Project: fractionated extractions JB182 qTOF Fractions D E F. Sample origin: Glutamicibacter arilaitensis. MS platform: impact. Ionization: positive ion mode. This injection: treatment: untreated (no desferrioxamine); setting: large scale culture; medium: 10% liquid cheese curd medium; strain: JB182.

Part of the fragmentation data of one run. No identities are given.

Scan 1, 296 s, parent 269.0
strong (>30%): 237.0
medium (5-30%): 205.2 206.2 209.1 214.2 221.2 233.2 238.1 249.1 250.3 251.3 258.1
weak (<5%): 207.0 210.9 225.0 231.3 241.9 252.1

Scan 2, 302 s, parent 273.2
strong (>30%): 207.1 231.2 239.1 253.0 253.9 255.0 256.4
medium (5-30%): 212.8 215.0 227.1 229.0 240.2 243.1 250.8 255.4 259.8 260.7 273.2

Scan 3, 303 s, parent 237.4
strong (>30%): 209.1 219.2
medium (5-30%): 201.1 217.0 221.1 222.9 235.8
weak (<5%): 207.1 208.0 210.2 218.0 219.8 221.8 224.0 225.1 225.8 227.1 235.1

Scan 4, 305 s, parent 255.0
strong (>30%): 207.1 209.2 221.2 225.1 235.1 236.0 237.1
medium (5-30%): 210.1 211.9 212.8 217.1 219.1 226.2 237.9 239.1 241.0 252.9 254.8

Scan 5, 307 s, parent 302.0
strong (>30%): 204.1 240.1
medium (5-30%): 241.2 283.1 284.2 285.9 288.9
weak (<5%): 202.0 203.2 204.9 227.1 232.2 237.7 255.2 273.2 285.3 296.0 300.4

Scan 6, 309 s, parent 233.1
strong (>30%): 213.2 215.1
medium (5-30%): 203.0 204.1 210.7 214.0 215.9 216.8 219.0 229.0
weak (<5%): 212.0 217.1 221.6 222.2 230.7

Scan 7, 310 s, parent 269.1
strong (>30%): 209.1 237.1 249.1 251.2
medium (5-30%): 207.1 215.3 233.1 235.1 237.9 239.0 250.1 252.0 259.9
weak (<5%): 203.0 213.1 214.1 232.2 253.8

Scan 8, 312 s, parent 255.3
strong (>30%): 208.9 235.2 237.1 238.9
medium (5-30%): 206.9 208.2 210.2 212.1 213.1 219.1 221.1 225.0 232.9 235.9 238.1 239.3 240.2 242.9

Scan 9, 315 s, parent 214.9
strong (>30%): 201.0 203.4 204.3
medium (5-30%): 200.0

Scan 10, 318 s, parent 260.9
strong (>30%): 213.1 241.1 242.0 243.2 246.1 261.0
medium (5-30%): 201.0 204.0 205.1 215.0 215.5 217.0 230.9 233.1 236.8 247.5 249.0 255.1

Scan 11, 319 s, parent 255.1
strong (>30%): 207.2 221.1 235.1 237.1
medium (5-30%): 208.8 210.1 210.9 217.1 221.3 223.1 225.0 227.1 236.2 237.4 240.1 241.0 241.8
weak (<5%): 201.0

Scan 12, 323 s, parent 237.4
strong (>30%): 209.0
medium (5-30%): 201.1 208.2 217.2 217.9 218.9 220.0 220.7 222.7 237.1
weak (<5%): 207.3 209.9 221.2 221.7 228.2

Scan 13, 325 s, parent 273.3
strong (>30%): 235.2 253.0 255.1 258.1
medium (5-30%): 201.3 213.2 218.1 227.1 229.0 234.5 238.1 239.0 242.0 243.2 256.1 257.0 259.1 273.3

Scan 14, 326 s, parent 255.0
strong (>30%): 219.2 235.1 237.1
medium (5-30%): 206.1 209.2 210.1 211.1 213.1 217.1 221.1 233.1 237.8 242.0 251.5 255.1
weak (<5%): 207.2 226.4 227.0

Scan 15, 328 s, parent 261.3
strong (>30%): 217.1 241.1 243.0
medium (5-30%): 201.0 203.1 204.9 205.9 214.0 218.0 230.0 231.0 239.1 243.3 244.2 245.9 246.9 257.8 258.9

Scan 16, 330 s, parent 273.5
strong (>30%): 253.0 254.2 255.2
medium (5-30%): 201.1 203.0 204.0 211.1 213.1 217.2 236.9 242.0 245.0 255.9 256.7 258.9 261.0 270.5 271.4

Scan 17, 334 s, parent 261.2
strong (>30%): 201.0 241.0 243.1
medium (5-30%): 205.1 213.0 215.2 217.1 222.1 223.0 229.1 230.0 242.1 244.0 247.0 248.8 250.9 258.8
weak (<5%): 219.0

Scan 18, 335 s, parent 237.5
strong (>30%): 209.0 219.1
medium (5-30%): 201.2 216.9 218.0 220.1 221.1 224.0
weak (<5%): 203.8 207.1 207.8 214.9 216.1 223.0 225.0 226.0 235.7

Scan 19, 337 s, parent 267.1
strong (>30%): 209.0 247.2 249.0 250.2
medium (5-30%): 213.0 219.1 221.0 222.3 223.1 229.9 235.2 235.5 242.9 249.4 251.4 255.2 256.1 257.7

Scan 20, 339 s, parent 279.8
strong (>30%): 219.0
medium (5-30%): 201.0 220.1 221.1 235.1 241.1 252.0 259.2 263.0
weak (<5%): 203.0 215.0 223.1 233.8 245.2 249.0 260.8 263.8 265.0

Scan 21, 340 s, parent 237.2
strong (>30%): 209.1 217.1
medium (5-30%): 200.1 201.0 207.1 208.1 214.8 218.1 219.0 220.2 225.0 227.0 234.9 237.0
weak (<5%): 205.1 209.8 225.7 230.6

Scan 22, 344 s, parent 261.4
strong (>30%): 201.0 204.8 241.0 242.0 243.1
medium (5-30%): 213.0 215.1 217.0 223.1 225.1 230.0 231.2 231.8 247.1 248.6
weak (<5%): 211.1 249.2 257.8

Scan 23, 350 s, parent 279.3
strong (>30%): 219.0
medium (5-30%): 201.0 221.1 235.1 257.9 259.1 261.1 279.6
weak (<5%): 205.1 212.1 220.0 231.1 239.1 241.1 244.1 249.1 265.1 277.8

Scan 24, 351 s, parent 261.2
strong (>30%): 201.2 241.1 243.1
medium (5-30%): 203.0 205.0 213.9 215.0 215.9 217.1 229.1 239.0 242.0 249.0 258.6 259.0 261.5
weak (<5%): 220.0 233.1

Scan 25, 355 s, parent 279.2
strong (>30%): 201.0 219.0 261.0
medium (5-30%): 204.1 215.9 220.1 221.0 231.1 240.0 259.1
weak (<5%): 209.3 217.1 229.1 235.1 241.0 259.9 261.9 266.9

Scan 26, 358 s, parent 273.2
strong (>30%): 200.1 204.1 207.0 209.0 211.2 229.1 253.0 254.1 255.0 273.0
medium (5-30%): 217.3 231.0 235.6 248.0 255.5 256.2 260.0 271.1

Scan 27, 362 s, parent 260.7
strong (>30%): 203.1 210.0 215.0 218.1 229.9 236.6 238.8 241.2 242.2 242.9
medium (5-30%): 213.1 219.1 225.2 231.2 231.9 234.0 248.1 250.2

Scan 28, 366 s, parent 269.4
strong (>30%): 237.0
medium (5-30%): 208.1 209.1 210.2 222.1 233.1 235.0 238.0 241.7 249.1 250.2 251.1 252.1 257.0 265.1
weak (<5%): 212.0 226.3 254.3

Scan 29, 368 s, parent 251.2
strong (>30%): 231.1 233.0
medium (5-30%): 203.1 205.1 211.1 213.1 215.0 221.1 223.0 232.2 240.2 251.1
weak (<5%): 207.1 208.9 216.1 233.9 239.0 249.0

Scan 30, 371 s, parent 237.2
strong (>30%): 209.1 217.0 219.0
medium (5-30%): 201.1 207.0 208.1 210.0 217.9 219.9 222.5 223.1 225.2
weak (<5%): 202.9 215.3 220.3 221.1 225.9 237.1

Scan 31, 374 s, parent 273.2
strong (>30%): 201.0 216.1 217.1 225.1 227.0 247.1 253.0 255.1 270.8
medium (5-30%): 211.1 213.0 218.2 240.1 242.7 249.0 256.1 256.9 273.0

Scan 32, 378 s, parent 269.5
strong (>30%): 237.1 251.1
medium (5-30%): 209.0 210.1 233.2 238.0 249.0 250.0 255.1
weak (<5%): 207.1 208.1 222.1 222.9 230.0 242.9 251.5 253.0 267.9

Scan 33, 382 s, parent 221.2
strong (>30%): 203.1
medium (5-30%): 200.9 204.0 205.0 209.1 211.2
weak (<5%): 201.3 202.0 206.7 207.9 219.1

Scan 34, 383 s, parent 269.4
strong (>30%): 237.0
medium (5-30%): 209.0 212.2 249.1 250.1 251.0 252.0 253.2
weak (<5%): 210.0 226.5 228.1 231.2 233.2 235.0 238.0 243.0 249.5 252.4

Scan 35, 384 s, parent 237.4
strong (>30%): 209.1 219.1
medium (5-30%): 201.1 201.9 207.0 210.0 217.2 218.1 220.0 225.2 233.0 237.2
weak (<5%): 203.9 220.9

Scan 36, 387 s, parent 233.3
strong (>30%): 213.0 214.1 215.0 219.0
medium (5-30%): 204.1 208.8 216.0 216.8 220.1 223.0
weak (<5%): 203.0 217.9

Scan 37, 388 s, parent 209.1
strong (>30%): 207.3

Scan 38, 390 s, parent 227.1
strong (>30%): 207.2 209.0
medium (5-30%): 200.1 210.1 210.6 211.9 227.1
weak (<5%): 213.3 216.1

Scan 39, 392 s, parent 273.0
strong (>30%): 212.2 253.1 255.1
medium (5-30%): 201.2 203.3 203.9 213.3 227.1 227.9 235.0 235.9 237.0 245.1 254.1 256.1 258.1
weak (<5%): 211.1 257.1

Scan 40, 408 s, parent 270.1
strong (>30%): 224.2
medium (5-30%): 225.2 237.1
weak (<5%): 207.0 229.2 233.2 238.1 238.6 250.1 251.2 251.9 259.0

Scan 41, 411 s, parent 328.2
strong (>30%): 310.2
medium (5-30%): 257.1 257.7 287.2 288.0 298.1 310.7 311.1
weak (<5%): 234.6 259.2 267.2 280.2 280.7 288.6 293.2 301.0 308.1 312.1

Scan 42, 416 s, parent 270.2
strong (>30%): 224.2 237.1 251.1
medium (5-30%): 207.2 209.1 209.9 225.1 238.0 238.7 250.1
weak (<5%): 200.9 205.2 208.1 223.1 232.8 233.9 257.0 266.9

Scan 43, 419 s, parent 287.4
strong (>30%): 209.2 227.1
medium (5-30%): 210.1 269.2
weak (<5%): 200.2 213.2 233.1 239.3 241.1 242.1 242.9 244.9 255.9 262.3 267.1 270.0 273.9 285.6

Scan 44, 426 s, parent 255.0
strong (>30%): 235.1 236.2 237.1
medium (5-30%): 201.1 207.1 208.0 209.2 217.1 220.8 241.9 242.9
weak (<5%): 209.9 221.2 238.9 241.2 249.3 253.0

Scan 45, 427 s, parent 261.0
strong (>30%): 203.1 216.0 217.1 241.1 242.1 243.0
medium (5-30%): 200.9 214.7 219.2 222.3 223.0 230.8 234.0 244.2 246.0 249.8 256.8 260.6

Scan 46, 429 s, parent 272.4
strong (>30%): 224.2 237.0
medium (5-30%): 225.0 228.2 231.5 232.0 235.1 238.0 238.9 240.3 241.2 254.9 256.0 259.0 272.4
weak (<5%): 212.1 252.2 253.0

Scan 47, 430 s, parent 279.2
strong (>30%): 201.0 219.0
medium (5-30%): 220.1 221.2 231.1 258.0 259.0 260.1 261.2 267.0
weak (<5%): 203.1 205.2 207.2 209.1 215.0 235.1 251.1 257.1

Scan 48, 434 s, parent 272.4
strong (>30%): 224.2 224.9
medium (5-30%): 226.3 235.1 238.1 255.2 256.1 270.0
weak (<5%): 211.2 225.4 228.0 234.1 268.9 272.5

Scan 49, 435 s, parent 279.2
strong (>30%): 201.0 219.0
medium (5-30%): 203.1 221.1 231.3 259.2 261.1
weak (<5%): 205.0 220.0 223.1 241.0 243.0 250.0 259.9 261.8 265.0 267.1 277.2

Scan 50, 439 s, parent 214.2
strong (>30%): 200.0 201.0 202.1

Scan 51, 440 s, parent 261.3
strong (>30%): 243.1
medium (5-30%): 201.2 205.0 213.1 214.1 217.2 217.9 224.2 233.2 234.9 240.9 242.1 251.1
weak (<5%): 204.2 220.7 231.9 243.9 244.8

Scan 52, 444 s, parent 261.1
strong (>30%): 241.1 242.0
medium (5-30%): 213.1 215.0 216.9 226.9 228.0 231.0 233.0 239.1 240.0 243.1 248.9
weak (<5%): 204.0 219.0 232.1 243.6 261.3

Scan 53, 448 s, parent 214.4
strong (>30%): 202.0
medium (5-30%): 201.0 203.0

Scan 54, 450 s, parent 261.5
strong (>30%): 203.2 204.8 210.1 236.8 241.1 242.2 243.1 244.0 245.2 249.0
medium (5-30%): 200.2 201.1 204.0 215.1 217.1 231.0 238.9 259.9

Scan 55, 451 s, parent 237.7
strong (>30%): 209.0 219.1
medium (5-30%): 201.1 202.0 210.2 211.1 218.0 221.1 227.0
weak (<5%): 215.9 223.8 225.0 235.7 237.4

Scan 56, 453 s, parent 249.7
strong (>30%): 231.1
medium (5-30%): 203.1 207.3 213.0 232.1 249.8
weak (<5%): 202.0 204.9 215.2 221.1 221.9 224.0 228.0 228.9 229.9 233.1 235.8 240.0

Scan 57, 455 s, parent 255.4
strong (>30%): 209.2 226.1 235.1 237.1 243.1
medium (5-30%): 211.1 212.1 213.0 217.2 218.9 221.0 225.1 227.0 236.2 239.2 255.5
weak (<5%): 222.0 233.0

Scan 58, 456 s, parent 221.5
strong (>30%): 203.1
medium (5-30%): 202.1 203.9 205.0 207.8
weak (<5%): 208.2 210.0

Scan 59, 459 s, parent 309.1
strong (>30%): 203.1 221.0 239.0 267.2 289.2 291.2
medium (5-30%): 223.1 248.0 259.0 263.1 264.0 278.1 290.3 296.0 298.0 304.5 309.0
weak (<5%): 247.1

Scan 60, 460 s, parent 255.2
strong (>30%): 212.0 235.1 236.1 237.0
medium (5-30%): 207.0 208.8 217.1 218.2 218.9 220.9 222.9 225.0 227.2 237.2 240.1 240.9 243.2 255.5
